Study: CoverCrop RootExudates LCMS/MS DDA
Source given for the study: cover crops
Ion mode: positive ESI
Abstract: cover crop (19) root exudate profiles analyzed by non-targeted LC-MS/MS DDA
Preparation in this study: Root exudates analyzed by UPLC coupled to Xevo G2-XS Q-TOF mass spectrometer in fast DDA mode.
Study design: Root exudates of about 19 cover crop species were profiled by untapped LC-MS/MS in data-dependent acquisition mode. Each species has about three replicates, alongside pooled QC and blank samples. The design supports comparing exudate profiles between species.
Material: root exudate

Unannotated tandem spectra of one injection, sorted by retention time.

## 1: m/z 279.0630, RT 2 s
idx mz RelativeIntensity
1 173.051 0.03
2 201.047 1.00
3 202.051 0.11

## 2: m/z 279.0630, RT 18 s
idx mz RelativeIntensity
1 201.046 1.00
2 201.059 0.16
3 202.045 0.04
4 202.058 0.05

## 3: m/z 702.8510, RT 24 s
idx mz RelativeIntensity
1 90.981 0.03
2 226.953 1.00
3 295.940 0.07
4 362.926 0.50
5 363.940 0.06
6 430.886 0.04
7 430.896 0.11
8 430.918 0.17
9 431.851 0.04
10 431.923 0.03

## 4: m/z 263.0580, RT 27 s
idx mz RelativeIntensity
1 74.055 0.05
2 102.055 0.05
3 102.062 0.09
4 130.049 1.00
5 130.059 0.23
6 131.058 0.28
7 132.071 0.04
8 151.930 0.05
9 187.080 0.05
10 198.930 0.23

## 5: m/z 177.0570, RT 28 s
idx mz RelativeIntensity
1 56.053 0.26
2 65.038 0.12
3 72.043 1.00
4 72.049 0.34
5 73.051 0.21
6 84.046 0.13
7 91.052 0.34
8 91.058 0.54
9 102.060 0.12
10 119.050 0.15

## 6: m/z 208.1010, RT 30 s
idx mz RelativeIntensity
1 84.960 1.00
2 84.966 0.37
3 105.069 0.05
4 105.077 0.10
5 106.080 0.10
6 107.045 0.14
7 107.053 0.16
8 121.060 0.09
9 121.070 0.09
10 149.057 0.16

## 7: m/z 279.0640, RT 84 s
idx mz RelativeIntensity
1 201.045 1.00
2 202.052 0.12

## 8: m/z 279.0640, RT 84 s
idx mz RelativeIntensity
1 173.052 0.03
2 201.047 1.00
3 202.054 0.12

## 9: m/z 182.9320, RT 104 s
idx mz RelativeIntensity
1 55.939 0.05
2 56.940 0.12
3 56.946 0.09
4 97.967 1.00
5 97.972 0.83
6 97.979 0.14
7 99.009 0.10
8 100.930 0.21
9 142.915 0.11
10 142.919 0.05

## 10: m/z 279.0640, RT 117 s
idx mz RelativeIntensity
1 201.046 1.00
2 202.051 0.13

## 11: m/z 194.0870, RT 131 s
idx mz RelativeIntensity
1 77.040 0.05
2 97.057 0.04
3 105.097 0.06
4 107.044 0.12
5 107.049 0.22
6 107.055 0.09
7 108.061 0.05
8 112.013 0.05
9 135.046 1.00
10 135.093 0.08

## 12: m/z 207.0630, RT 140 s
idx mz RelativeIntensity
1 83.013 0.05
2 84.959 1.00
3 84.964 0.68
4 104.958 0.05
5 115.054 0.05
6 124.091 0.05
7 138.960 0.05
8 138.965 0.07
9 150.132 0.07
10 162.057 0.05

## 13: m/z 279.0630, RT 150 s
idx mz RelativeIntensity
1 201.047 1.00
2 202.051 0.15
3 202.059 0.06

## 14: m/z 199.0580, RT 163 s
idx mz RelativeIntensity
1 55.937 0.10
2 72.935 0.24
3 72.940 0.10
4 72.991 0.16
5 89.940 0.08
6 113.963 0.14
7 116.978 1.00
8 117.928 0.09
9 117.935 0.26
10 135.088 0.09

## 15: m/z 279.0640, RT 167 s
idx mz RelativeIntensity
1 201.048 1.00
2 202.052 0.13

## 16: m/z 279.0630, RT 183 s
idx mz RelativeIntensity
1 173.048 0.07
2 201.047 1.00
3 202.052 0.10

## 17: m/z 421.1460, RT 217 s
idx mz RelativeIntensity
1 212.813 0.14
2 278.923 0.12
3 294.804 0.15
4 298.950 0.13
5 322.294 0.17
6 363.161 1.00
7 364.172 0.32

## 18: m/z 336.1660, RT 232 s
idx mz RelativeIntensity
1 106.063 0.29
2 121.073 0.43
3 147.089 0.46
4 149.078 0.37
5 213.106 0.38
6 213.116 0.83
7 230.145 1.00
8 231.159 0.42
9 255.132 0.75
10 255.143 0.52

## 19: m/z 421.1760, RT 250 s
idx mz RelativeIntensity
1 116.992 0.17
2 148.118 0.42
3 203.130 0.17
4 210.916 0.18
5 233.046 0.22
6 276.972 0.17
7 302.898 0.25
8 345.004 0.27
9 359.122 0.25
10 388.653 1.00

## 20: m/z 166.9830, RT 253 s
idx mz RelativeIntensity
1 69.032 0.03
2 79.064 0.11
3 84.957 0.88
4 84.963 1.00
5 93.066 0.03
6 93.079 0.05
7 94.070 0.04
8 96.020 0.03
9 111.059 0.03
10 149.038 0.03

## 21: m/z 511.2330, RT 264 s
idx mz RelativeIntensity
1 93.075 1.00
2 203.065 0.45
3 264.898 0.60
4 301.070 0.45
5 332.690 0.45
6 341.919 0.45
7 348.815 0.47
8 414.263 0.50
9 465.203 0.47
10 493.241 0.50

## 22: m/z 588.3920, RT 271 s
idx mz RelativeIntensity
1 348.958 0.71
2 388.349 0.71
3 418.964 0.53
4 431.934 1.00
5 445.906 0.74
6 461.100 0.56
7 487.983 0.65

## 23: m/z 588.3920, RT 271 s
idx mz RelativeIntensity
1 257.089 0.95
2 294.953 0.90
3 384.846 0.90
4 403.005 0.90
5 440.079 0.90
6 549.004 1.00

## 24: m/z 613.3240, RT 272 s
idx mz RelativeIntensity
1 183.071 0.14
2 345.696 0.17
3 372.747 0.25
4 397.210 0.19
5 410.947 0.15
6 439.871 0.24
7 468.346 0.24
8 498.704 0.17
9 499.023 0.17
10 522.994 1.00

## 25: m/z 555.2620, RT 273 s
idx mz RelativeIntensity
1 176.030 0.36
2 180.896 1.00
3 219.095 0.30
4 235.123 0.98
5 261.110 0.46
6 296.974 0.37
7 323.093 0.41
8 327.151 0.49
9 436.814 0.37
10 510.371 0.49

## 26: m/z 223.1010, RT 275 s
idx mz RelativeIntensity
1 93.075 0.15
2 96.977 0.08
3 97.950 0.16
4 97.969 1.00
5 99.940 0.07
6 100.939 0.11
7 107.071 0.08
8 137.967 0.35
9 141.963 0.10
10 178.079 0.08

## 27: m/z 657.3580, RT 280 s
idx mz RelativeIntensity
1 367.072 0.07
2 469.142 0.14
3 542.236 0.07
4 565.836 0.14
5 566.935 0.08
6 580.800 0.08
7 597.122 0.07
8 599.175 0.07
9 622.706 0.12
10 657.361 1.00

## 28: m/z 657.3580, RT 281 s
idx mz RelativeIntensity
1 153.019 0.05
2 281.107 0.05
3 437.996 0.07
4 452.881 0.09
5 455.781 0.06
6 550.280 0.06
7 579.795 0.06
8 611.888 0.05
9 652.351 0.05
10 657.367 1.00

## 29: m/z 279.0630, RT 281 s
idx mz RelativeIntensity
1 201.047 1.00
2 202.045 0.03

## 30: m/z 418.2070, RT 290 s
idx mz RelativeIntensity
1 117.035 0.40
2 135.082 1.00
3 140.062 0.38
4 163.012 0.80
5 164.965 0.69
6 173.103 0.97
7 216.100 0.46
8 229.035 0.51
9 233.965 0.48
10 315.162 0.63

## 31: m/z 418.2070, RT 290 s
idx mz RelativeIntensity
1 98.108 0.45
2 129.013 0.45
3 135.085 0.87
4 141.101 0.65
5 173.018 0.53
6 209.124 1.00
7 210.120 0.45
8 249.061 0.49
9 313.029 0.45
10 335.027 0.44

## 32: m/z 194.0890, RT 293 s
idx mz RelativeIntensity
1 67.057 0.09
2 79.051 0.13
3 89.060 0.09
4 97.065 0.08
5 107.048 0.27
6 107.057 0.28
7 107.063 0.11
8 108.998 0.17
9 135.021 0.08
10 135.047 1.00

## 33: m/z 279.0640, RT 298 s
idx mz RelativeIntensity
1 173.053 0.05
2 201.047 1.00
3 202.053 0.10

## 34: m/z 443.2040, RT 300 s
idx mz RelativeIntensity
1 86.048 0.64
2 165.115 0.67
3 173.100 0.80
4 209.114 0.76
5 210.125 0.76
6 273.120 1.00
7 347.192 0.47
8 369.189 0.51
9 401.194 0.96
10 401.226 0.85

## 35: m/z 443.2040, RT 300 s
idx mz RelativeIntensity
1 99.062 0.43
2 135.087 1.00
3 173.100 0.50
4 191.117 0.38
5 209.124 0.30
6 228.911 0.31
7 251.100 0.50
8 265.013 0.38
9 401.204 0.67
10 432.123 0.79

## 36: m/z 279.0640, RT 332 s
idx mz RelativeIntensity
1 173.055 0.04
2 201.047 1.00
3 202.049 0.14

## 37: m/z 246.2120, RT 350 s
idx mz RelativeIntensity
1 69.057 0.08
2 70.067 0.38
3 88.075 0.95
4 102.092 0.42
5 106.088 0.83
6 124.086 0.10
7 124.092 0.18
8 148.090 0.11
9 202.216 0.09
10 228.234 1.00

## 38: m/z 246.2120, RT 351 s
idx mz RelativeIntensity
1 70.067 0.35
2 88.075 0.82
3 88.083 0.33
4 102.089 0.21
5 102.096 0.32
6 106.086 0.39
7 106.092 0.35
8 124.096 0.12
9 184.211 0.12
10 228.232 1.00

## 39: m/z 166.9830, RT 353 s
idx mz RelativeIntensity
1 77.044 0.04
2 84.941 0.09
3 84.956 0.28
4 84.961 1.00
5 84.969 0.18
6 85.949 0.12
7 93.069 0.03
8 95.059 0.03
9 112.957 0.04
10 138.097 0.06

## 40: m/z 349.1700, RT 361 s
idx mz RelativeIntensity
1 177.053 0.19
2 205.097 0.35
3 249.148 0.20
4 263.118 0.37
5 263.133 0.49
6 264.128 0.21
7 291.164 1.00
8 295.184 0.18
9 331.193 0.48
10 334.197 0.28

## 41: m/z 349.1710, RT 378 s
idx mz RelativeIntensity
1 176.033 0.40
2 195.099 0.55
3 207.035 0.37
4 220.877 0.26
5 235.100 0.24
6 239.018 0.38
7 267.169 0.26
8 293.218 0.34
9 331.182 0.69
10 349.174 1.00

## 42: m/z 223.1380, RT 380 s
idx mz RelativeIntensity
1 91.061 0.08
2 93.976 0.06
3 96.945 0.48
4 96.976 0.08
5 97.075 0.15
6 97.939 0.08
7 97.971 1.00
8 137.972 0.07
9 141.935 0.09
10 145.105 0.08

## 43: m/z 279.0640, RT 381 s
idx mz RelativeIntensity
1 173.057 0.04
2 201.047 1.00
3 202.052 0.11

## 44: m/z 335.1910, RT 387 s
idx mz RelativeIntensity
1 84.958 0.29
2 124.077 0.27
3 154.042 0.26
4 164.936 0.26
5 185.133 1.00
6 208.159 0.43
7 231.102 0.26
8 252.915 0.29
9 317.220 0.94
10 322.968 0.60

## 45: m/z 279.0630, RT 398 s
idx mz RelativeIntensity
1 201.047 1.00
2 202.050 0.11

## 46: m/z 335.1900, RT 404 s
idx mz RelativeIntensity
1 84.961 0.63
2 137.061 0.49
3 165.057 0.49
4 181.054 0.72
5 188.145 0.44
6 205.148 0.79
7 249.110 0.42
8 253.116 0.63
9 317.205 0.49
10 317.216 1.00

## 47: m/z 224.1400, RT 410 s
idx mz RelativeIntensity
1 55.939 0.12
2 67.055 0.08
3 93.972 0.11
4 97.939 0.20
5 97.970 1.00
6 100.939 0.15
7 101.942 0.09
8 101.950 0.18
9 137.968 0.10
10 183.062 0.08

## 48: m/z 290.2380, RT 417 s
idx mz RelativeIntensity
1 88.077 0.14
2 113.075 0.04
3 118.085 0.18
4 121.070 0.06
5 209.047 0.04
6 235.057 0.03
7 242.244 0.74
8 242.255 1.00
9 243.243 0.06
10 243.255 0.28

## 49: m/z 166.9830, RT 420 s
idx mz RelativeIntensity
1 84.044 0.06
2 84.955 0.37
3 84.959 1.00
4 84.965 0.53
5 153.072 0.08

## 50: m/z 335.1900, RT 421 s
idx mz RelativeIntensity
1 107.083 0.42
2 123.042 0.48
3 139.008 0.96
4 175.081 0.99
5 235.132 0.42
6 249.037 0.54
7 254.121 0.42
8 254.838 0.70
9 317.214 1.00
10 318.210 0.48

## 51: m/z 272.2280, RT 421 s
idx mz RelativeIntensity
1 58.068 0.09
2 86.057 0.08
3 100.075 0.43
4 101.082 0.06
5 113.977 0.08
6 118.089 0.10
7 171.088 0.06
8 198.942 0.06
9 254.249 1.00
10 255.256 0.16

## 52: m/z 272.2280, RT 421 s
idx mz RelativeIntensity
1 70.067 0.09
2 86.059 0.06
3 96.941 0.05
4 100.074 0.26
5 100.081 0.44
6 228.229 0.04
7 254.249 1.00
8 255.111 0.05
9 255.247 0.21
10 255.261 0.09

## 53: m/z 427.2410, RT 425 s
idx mz RelativeIntensity
1 188.904 0.20
2 198.948 0.27
3 245.050 0.20
4 259.065 1.00
5 283.807 0.26
6 299.922 0.23
7 309.140 0.20
8 381.214 0.24
9 387.162 0.21
10 387.177 0.43

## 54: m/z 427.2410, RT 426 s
idx mz RelativeIntensity
1 119.016 0.34
2 164.919 0.36
3 178.994 0.50
4 197.080 0.36
5 219.094 0.32
6 226.888 0.39
7 263.107 0.36
8 283.198 0.43
9 284.854 0.37
10 408.466 1.00

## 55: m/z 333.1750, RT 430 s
idx mz RelativeIntensity
1 111.056 0.51
2 118.959 0.59
3 161.125 0.64
4 173.057 0.54
5 193.158 0.56
6 204.911 0.56
7 207.151 0.87
8 219.045 0.92
9 251.152 1.00
10 316.281 0.62

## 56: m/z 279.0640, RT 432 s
idx mz RelativeIntensity
1 201.047 1.00
2 202.051 0.10

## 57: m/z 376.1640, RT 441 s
idx mz RelativeIntensity
1 95.081 0.07
2 107.053 0.09
3 141.011 0.07
4 209.048 0.09
5 214.090 0.13
6 215.087 0.58
7 215.098 1.00
8 216.086 0.09
9 216.100 0.15
10 264.064 0.11

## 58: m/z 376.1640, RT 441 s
idx mz RelativeIntensity
1 214.087 0.18
2 214.098 0.06
3 215.092 1.00
4 215.757 0.08
5 216.087 0.05
6 216.096 0.16
7 264.069 0.21
8 285.107 0.08
9 294.835 0.07
10 318.042 0.08

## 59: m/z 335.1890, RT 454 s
idx mz RelativeIntensity
1 181.092 0.53
2 192.038 0.44
3 224.091 0.35
4 225.237 0.39
5 230.829 0.39
6 253.126 0.36
7 277.186 0.65
8 317.208 1.00
9 318.217 0.43
10 318.233 0.36

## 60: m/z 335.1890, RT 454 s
idx mz RelativeIntensity
1 80.952 0.45
2 207.032 0.60
3 207.122 0.52
4 219.035 0.62
5 242.066 0.60
6 249.882 0.50
7 254.118 0.42
8 277.185 0.42
9 293.155 0.43
10 317.195 1.00

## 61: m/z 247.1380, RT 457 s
idx mz RelativeIntensity
1 107.066 0.07
2 117.056 0.05
3 121.067 0.08
4 124.086 1.00
5 125.086 0.06
6 125.091 0.16
7 148.087 0.06
8 149.086 0.04
9 160.046 0.11
10 165.117 0.06

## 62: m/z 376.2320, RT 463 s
idx mz RelativeIntensity
1 209.128 0.17
2 243.941 0.10
3 275.177 0.11
4 292.202 0.37
5 293.191 0.55
6 293.201 0.17
7 294.190 0.15
8 302.188 1.00
9 303.196 0.32
10 358.244 0.10

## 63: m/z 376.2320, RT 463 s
idx mz RelativeIntensity
1 209.129 0.39
2 275.179 0.17
3 292.199 0.38
4 292.216 0.10
5 293.184 0.49
6 293.211 0.08
7 294.195 0.07
8 302.187 1.00
9 303.203 0.17
10 358.254 0.16

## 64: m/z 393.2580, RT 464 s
idx mz RelativeIntensity
1 376.252 0.38
2 376.264 1.00
3 377.266 0.28

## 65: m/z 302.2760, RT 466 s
idx mz RelativeIntensity
1 70.064 0.12
2 71.087 0.09
3 88.076 0.39
4 102.092 0.23
5 106.089 0.55
6 240.263 0.10
7 259.296 0.13
8 284.293 1.00
9 284.305 0.88
10 285.298 0.18

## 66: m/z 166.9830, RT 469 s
idx mz RelativeIntensity
1 68.942 0.04
2 84.930 0.12
3 84.959 1.00
4 84.967 0.36
5 85.975 0.05
6 97.066 0.04
7 115.057 0.04
8 121.071 0.03
9 125.096 0.03
10 135.014 0.10

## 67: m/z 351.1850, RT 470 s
idx mz RelativeIntensity
1 123.040 0.15
2 205.119 0.16
3 207.097 0.21
4 249.112 1.00
5 250.912 0.17
6 263.127 0.14
7 263.163 0.34
8 265.152 0.15
9 305.177 0.20
10 333.205 0.18

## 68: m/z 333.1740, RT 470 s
idx mz RelativeIntensity
1 187.046 0.47
2 191.133 0.49
3 195.007 1.00
4 205.925 0.58
5 220.170 0.49
6 221.085 0.60
7 233.093 0.56
8 235.169 0.60
9 245.874 0.47
10 274.151 0.56

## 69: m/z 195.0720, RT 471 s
idx mz RelativeIntensity
1 77.033 0.22
2 77.039 0.34
3 77.043 0.13
4 95.045 0.38
5 95.053 1.00
6 105.074 0.14
7 121.027 0.90
8 121.036 0.46
9 122.041 0.33
10 140.016 0.14

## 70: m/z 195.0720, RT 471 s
idx mz RelativeIntensity
1 77.039 0.36
2 93.033 0.10
3 93.040 0.09
4 95.051 1.00
5 96.052 0.07
6 121.026 0.60
7 121.034 0.50
8 122.031 0.10
9 135.048 0.09
10 149.060 0.13

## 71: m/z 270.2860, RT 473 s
idx mz RelativeIntensity
1 53.038 0.30
2 57.070 0.56
3 71.088 0.41
4 91.052 0.28
5 105.075 0.25
6 113.053 0.25
7 125.020 0.25
8 144.178 0.86
9 145.184 1.00
10 169.873 0.37

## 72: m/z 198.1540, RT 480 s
idx mz RelativeIntensity
1 69.034 0.07
2 70.063 0.05
3 81.066 0.03
4 86.060 1.00
5 87.046 0.04
6 87.071 0.04
7 88.976 0.03
8 88.999 0.06
9 91.056 0.03
10 116.974 0.09

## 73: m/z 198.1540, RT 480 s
idx mz RelativeIntensity
1 69.036 0.05
2 74.944 0.04
3 86.061 1.00
4 87.069 0.05
5 91.058 0.05
6 116.976 0.17
7 116.983 0.05
8 120.959 0.04
9 128.110 0.06
10 183.074 0.04

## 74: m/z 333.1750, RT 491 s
idx mz RelativeIntensity
1 84.962 0.63
2 109.100 0.42
3 129.967 0.35
4 132.994 0.69
5 173.108 0.38
6 211.102 1.00
7 217.959 0.37
8 292.130 0.40
9 292.189 0.40
10 315.203 0.83

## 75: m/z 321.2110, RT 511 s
idx mz RelativeIntensity
1 100.996 0.23
2 114.094 0.30
3 123.065 0.27
4 159.119 0.22
5 162.061 0.34
6 165.090 0.23
7 167.042 0.33
8 265.017 0.36
9 281.051 1.00
10 281.068 0.22

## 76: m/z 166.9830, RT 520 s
idx mz RelativeIntensity
1 78.049 0.26
2 80.055 0.04
3 84.958 1.00
4 84.965 0.66
5 95.050 0.05

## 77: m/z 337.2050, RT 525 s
idx mz RelativeIntensity
1 137.058 0.15
2 163.074 0.15
3 207.096 0.14
4 207.104 0.20
5 221.126 0.36
6 221.154 0.34
7 235.131 1.00
8 249.143 0.24
9 249.184 0.14
10 263.172 0.18

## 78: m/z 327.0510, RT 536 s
idx mz RelativeIntensity
1 152.067 0.18
2 153.067 0.45
3 215.026 1.00
4 216.039 0.14
5 228.098 0.18
6 229.105 0.20
7 233.031 0.34
8 234.053 0.14
9 251.047 0.51
10 286.103 0.25

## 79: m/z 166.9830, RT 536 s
idx mz RelativeIntensity
1 79.055 0.06
2 84.959 1.00
3 84.966 0.58
4 93.073 0.18
5 105.066 0.08
6 121.033 0.14
7 125.086 0.15
8 127.063 0.09
9 140.010 0.14
10 151.108 0.06

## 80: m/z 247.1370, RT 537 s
idx mz RelativeIntensity
1 83.063 0.14
2 93.072 0.07
3 107.055 0.06
4 124.091 1.00
5 125.089 0.15
6 147.120 0.10
7 148.079 0.05
8 148.085 0.06
9 165.009 0.06

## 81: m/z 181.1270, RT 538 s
idx mz RelativeIntensity
1 80.978 0.05
2 80.986 0.14
3 81.069 0.05
4 91.053 0.05
5 98.963 1.00
6 99.966 0.16
7 103.058 0.06
8 123.078 0.05
9 125.992 0.05
10 152.071 0.12

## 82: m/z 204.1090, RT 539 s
idx mz RelativeIntensity
1 92.053 0.06
2 105.072 0.04
3 117.066 0.04
4 133.101 0.06
5 163.136 0.05
6 174.090 0.23
7 174.100 0.09
8 188.108 0.72
9 189.116 1.00
10 190.120 0.13

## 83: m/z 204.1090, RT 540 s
idx mz RelativeIntensity
1 77.049 0.05
2 120.083 0.08
3 122.970 0.05
4 161.093 0.08
5 174.092 0.25
6 174.103 0.07
7 188.109 1.00
8 189.116 0.57
9 189.126 0.16
10 190.125 0.06

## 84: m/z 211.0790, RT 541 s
idx mz RelativeIntensity
1 80.974 0.08
2 81.065 0.09
3 95.049 0.06
4 97.059 0.07
5 98.986 1.00
6 98.992 0.24
7 131.086 0.05
8 133.110 0.07
9 136.123 0.06
10 203.037 0.08

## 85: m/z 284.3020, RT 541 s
idx mz RelativeIntensity
1 58.066 1.00
2 79.055 0.56
3 100.972 0.51
4 144.965 0.61
5 149.103 0.80
6 169.111 0.61
7 170.151 0.59
8 182.056 0.93
9 207.872 0.63
10 243.133 0.59

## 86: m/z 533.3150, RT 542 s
idx mz RelativeIntensity
1 98.986 1.00
2 155.048 0.36
3 211.112 0.29
4 267.176 0.17

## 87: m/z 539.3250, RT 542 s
idx mz RelativeIntensity
1 161.057 0.09
2 217.116 0.14
3 217.127 0.10
4 273.181 1.00
5 274.186 0.09

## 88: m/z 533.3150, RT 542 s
idx mz RelativeIntensity
1 98.984 1.00
2 120.984 0.04
3 155.046 0.68
4 155.058 0.13
5 211.111 0.54
6 212.118 0.03
7 253.088 0.03
8 267.165 0.09
9 267.175 0.19
10 267.191 0.06

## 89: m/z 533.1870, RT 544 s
idx mz RelativeIntensity
1 211.079 0.66
2 260.965 0.36
3 265.004 0.30
4 267.175 1.00
5 295.178 0.49
6 303.185 0.30
7 335.041 0.52
8 351.188 0.31
9 478.853 0.38
10 528.565 0.41

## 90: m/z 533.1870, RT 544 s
idx mz RelativeIntensity
1 98.984 0.48
2 153.066 0.86
3 174.007 0.64
4 297.022 0.62
5 312.022 0.45
6 334.939 0.50
7 361.179 0.48
8 403.282 0.50
9 439.263 0.67
10 468.419 1.00

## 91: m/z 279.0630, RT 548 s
idx mz RelativeIntensity
1 173.052 0.03
2 201.047 1.00
3 202.051 0.11

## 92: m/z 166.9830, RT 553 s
idx mz RelativeIntensity
1 67.933 0.06
2 81.032 0.05
3 84.958 1.00
4 84.965 0.42
5 95.972 0.09
6 127.076 0.06

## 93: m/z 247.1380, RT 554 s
idx mz RelativeIntensity
1 107.062 0.12
2 108.069 0.09
3 116.937 0.06
4 123.021 0.08
5 124.085 1.00
6 125.091 0.14
7 148.080 0.09
8 148.094 0.18
9 165.107 0.09
10 189.120 0.13

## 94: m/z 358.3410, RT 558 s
idx mz RelativeIntensity
1 69.080 0.32
2 70.065 0.16
3 102.090 0.29
4 106.088 0.37
5 183.032 0.17
6 190.088 0.20
7 242.203 0.18
8 340.358 0.45
9 340.371 1.00
10 341.357 0.28

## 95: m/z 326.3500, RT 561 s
idx mz RelativeIntensity
1 84.964 0.32
2 107.048 0.20
3 139.052 0.22
4 186.220 1.00
5 187.034 0.47
6 189.112 0.21
7 256.063 0.27
8 266.993 0.22
9 285.105 0.70
10 287.159 0.25

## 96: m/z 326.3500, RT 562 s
idx mz RelativeIntensity
1 126.094 0.16
2 136.052 0.10
3 180.870 0.20
4 186.223 1.00
5 201.079 0.19
6 204.901 0.18
7 224.101 0.10
8 239.140 0.34
9 285.104 0.28
10 298.224 0.12

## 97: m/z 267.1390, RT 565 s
idx mz RelativeIntensity
1 80.977 0.06
2 95.051 0.19
3 98.981 0.63
4 98.989 1.00
5 99.987 0.05
6 126.068 0.05
7 136.059 0.05
8 162.056 0.05
9 209.048 0.07
10 238.112 0.08

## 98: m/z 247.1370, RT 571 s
idx mz RelativeIntensity
1 109.102 0.05
2 124.089 1.00
3 125.088 0.13
4 130.077 0.05
5 134.065 0.05
6 141.941 0.07
7 148.086 0.18
8 159.088 0.08
9 160.111 0.05
10 206.190 0.05

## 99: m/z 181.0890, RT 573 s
idx mz RelativeIntensity
1 55.950 0.10
2 84.962 0.04
3 96.081 0.05
4 98.963 1.00
5 98.971 0.15
6 99.966 0.04
7 100.937 0.04
8 107.074 0.04
9 123.898 0.04
10 137.069 0.05

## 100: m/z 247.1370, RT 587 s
idx mz RelativeIntensity
1 93.070 0.05
2 107.062 0.13
3 107.088 0.06
4 123.118 0.06
5 124.090 1.00
6 128.058 0.05
7 141.002 0.06
8 142.019 0.07
9 148.084 0.13
10 220.214 0.06

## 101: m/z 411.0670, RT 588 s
idx mz RelativeIntensity
1 136.068 0.40
2 222.012 0.15
3 232.077 0.17
4 239.872 0.16
5 262.095 0.20
6 263.188 0.16
7 311.290 0.17
8 330.858 0.22
9 371.160 0.32
10 372.127 1.00

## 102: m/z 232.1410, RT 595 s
idx mz RelativeIntensity
1 91.060 0.13
2 93.973 0.07
3 116.052 0.06
4 133.091 0.07
5 146.062 0.06
6 146.096 0.05
7 155.172 0.07
8 160.075 0.38
9 161.083 1.00
10 162.097 0.09

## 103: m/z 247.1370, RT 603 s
idx mz RelativeIntensity
1 73.022 0.05
2 83.061 0.06
3 107.064 0.10
4 118.980 0.05
5 124.087 1.00
6 125.091 0.21
7 128.987 0.06
8 148.094 0.11
9 178.131 0.10
10 235.138 0.06

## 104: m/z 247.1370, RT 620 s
idx mz RelativeIntensity
1 67.055 0.04
2 90.043 0.09
3 107.084 0.05
4 116.933 0.04
5 124.087 1.00
6 125.099 0.07
7 135.084 0.06
8 207.031 0.05
9 230.169 0.06
10 230.193 0.11

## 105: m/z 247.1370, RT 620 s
idx mz RelativeIntensity
1 107.058 0.11
2 107.065 0.08
3 124.087 1.00
4 136.109 0.04
5 139.006 0.05
6 148.085 0.08
7 148.091 0.04
8 176.145 0.05
9 189.109 0.04
10 207.119 0.04

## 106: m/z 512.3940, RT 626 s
idx mz RelativeIntensity
1 89.060 0.37
2 133.087 1.00
3 134.084 0.15
4 177.116 0.24
5 178.117 0.10
6 195.129 0.17
7 289.153 0.09
8 327.198 0.10
9 384.254 0.08
10 413.801 0.11

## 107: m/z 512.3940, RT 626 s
idx mz RelativeIntensity
1 89.058 0.45
2 89.065 0.11
3 133.087 1.00
4 177.118 0.10
5 212.001 0.19
6 221.136 0.16
7 255.064 0.11
8 283.171 0.11
9 327.196 0.14
10 349.881 0.11

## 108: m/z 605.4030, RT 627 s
idx mz RelativeIntensity
1 218.145 0.64
2 269.033 0.67
3 297.246 0.70
4 395.245 0.82
5 405.973 0.76
6 419.122 1.00
7 439.855 0.79
8 474.843 0.67
9 534.957 0.61
10 593.820 0.76

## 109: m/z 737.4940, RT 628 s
idx mz RelativeIntensity
1 357.214 0.80
2 361.975 0.80
3 378.961 0.72
4 434.890 0.72
5 519.835 0.72
6 540.124 0.84
7 549.267 1.00
8 648.958 0.80
9 697.001 1.00
10 723.599 0.96

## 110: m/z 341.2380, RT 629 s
idx mz RelativeIntensity
1 122.031 0.40
2 136.092 0.32
3 137.028 0.63
4 179.075 0.36
5 211.083 0.35
6 253.158 0.38
7 259.156 0.51
8 268.212 0.33
9 296.116 0.71
10 301.079 1.00

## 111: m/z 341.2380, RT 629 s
idx mz RelativeIntensity
1 104.047 0.21
2 123.047 0.23
3 124.087 0.30
4 135.108 0.22
5 191.063 0.30
6 218.913 0.23
7 242.202 0.23
8 253.097 0.28
9 295.130 0.23
10 301.083 1.00

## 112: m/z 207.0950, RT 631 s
idx mz RelativeIntensity
1 66.040 0.04
2 83.060 0.14
3 84.959 1.00
4 84.966 0.19
5 94.064 0.05
6 97.958 0.08
7 98.960 0.11
8 148.090 0.28
9 149.064 0.10
10 165.115 0.08

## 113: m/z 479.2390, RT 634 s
idx mz RelativeIntensity
1 156.055 0.87
2 157.066 0.25
3 184.091 0.08
4 300.961 0.07
5 317.158 0.30
6 318.163 1.00
7 319.169 0.18
8 319.180 0.22
9 367.136 0.26
10 368.135 0.13

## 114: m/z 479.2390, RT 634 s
idx mz RelativeIntensity
1 156.056 1.00
2 157.060 0.13
3 157.066 0.21
4 251.171 0.13
5 317.160 0.14
6 318.154 0.34
7 318.173 0.41
8 319.164 0.37
9 367.139 0.50
10 432.287 0.12

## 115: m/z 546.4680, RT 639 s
idx mz RelativeIntensity
1 137.140 0.39
2 165.097 0.23
3 257.191 0.18
4 280.877 0.18
5 360.830 0.16
6 381.163 0.13
7 489.397 0.24
8 528.478 1.00
9 528.497 0.24
10 529.482 0.14

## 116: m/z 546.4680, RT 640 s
idx mz RelativeIntensity
1 133.082 0.24
2 191.182 0.29
3 301.046 0.42
4 343.232 0.26
5 362.091 0.23
6 384.785 0.29
7 502.394 0.38
8 528.470 0.37
9 528.482 1.00
10 538.708 0.24

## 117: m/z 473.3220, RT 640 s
idx mz RelativeIntensity
1 87.962 0.46
2 199.945 0.49
3 204.996 0.59
4 245.106 0.68
5 253.106 0.46
6 305.147 0.44
7 307.163 0.59
8 311.730 1.00
9 315.162 0.44
10 455.214 0.54

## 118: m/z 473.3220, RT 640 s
idx mz RelativeIntensity
1 107.964 0.23
2 114.105 0.23
3 129.100 0.38
4 207.126 0.24
5 293.025 0.22
6 305.152 0.32
7 315.171 1.00
8 331.208 0.22
9 332.178 0.43
10 464.432 0.22
